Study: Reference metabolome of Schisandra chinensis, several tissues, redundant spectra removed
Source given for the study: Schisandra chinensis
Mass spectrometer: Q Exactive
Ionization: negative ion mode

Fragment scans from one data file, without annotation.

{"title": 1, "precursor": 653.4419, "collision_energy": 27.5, "mzs": [653.441, 511.541, 383.111, 362.036, 147.066, 123.985, 108.902, 68.980, 61.988, 59.014], "intensities": [100, 6, 8, 7, 12, 6, 10, 62, 18, 10]}

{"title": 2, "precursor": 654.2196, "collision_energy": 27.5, "mzs": [605.107, 331.350, 217.236, 138.028, 137.024, 99.045, 93.035, 80.083, 61.988], "intensities": [50, 48, 44, 53, 100, 77, 45, 44, 80]}

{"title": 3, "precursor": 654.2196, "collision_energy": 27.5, "mzs": [544.856, 533.976, 533.226, 276.968, 142.891, 117.071, 103.015, 61.988, 59.014], "intensities": [36, 27, 27, 30, 27, 27, 39, 96, 100]}

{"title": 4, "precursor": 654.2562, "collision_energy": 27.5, "mzs": [640.354, 418.113, 344.721, 211.014, 99.045, 61.988], "intensities": [25, 28, 25, 25, 100, 74]}

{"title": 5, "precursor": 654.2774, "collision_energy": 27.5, "mzs": [61.988], "intensities": [100]}

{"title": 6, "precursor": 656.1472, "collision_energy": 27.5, "mzs": [594.154, 593.152, 285.040, 284.033, 256.036, 255.030, 227.035, 61.988], "intensities": [10, 59, 17, 51, 4, 35, 20, 100]}

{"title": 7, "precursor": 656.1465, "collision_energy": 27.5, "mzs": [594.157, 593.151, 285.038, 284.033, 256.036, 255.030, 227.035, 61.988], "intensities": [9, 71, 10, 61, 6, 39, 25, 100]}

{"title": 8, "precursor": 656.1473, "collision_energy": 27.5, "mzs": [593.152, 575.141, 300.028, 285.041, 284.033, 271.025, 255.030, 227.035, 61.988], "intensities": [15, 19, 12, 52, 14, 4, 13, 10, 100]}

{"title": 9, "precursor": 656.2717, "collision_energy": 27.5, "mzs": [394.802, 229.812, 211.134, 209.119, 152.996, 99.045, 78.959, 68.998, 68.994, 61.988], "intensities": [6, 7, 9, 26, 12, 17, 23, 44, 15, 100]}

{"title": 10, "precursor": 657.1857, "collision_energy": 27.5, "mzs": [96.960], "intensities": [100]}

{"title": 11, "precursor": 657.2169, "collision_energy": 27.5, "mzs": [112.986, 96.960, 68.996], "intensities": [100, 19, 100]}

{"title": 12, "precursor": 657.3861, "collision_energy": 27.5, "mzs": [657.386, 495.333, 477.323, 299.223, 165.092, 150.069, 136.053, 96.960, 80.917, 78.959], "intensities": [80, 13, 9, 9, 29, 9, 33, 100, 30, 10]}
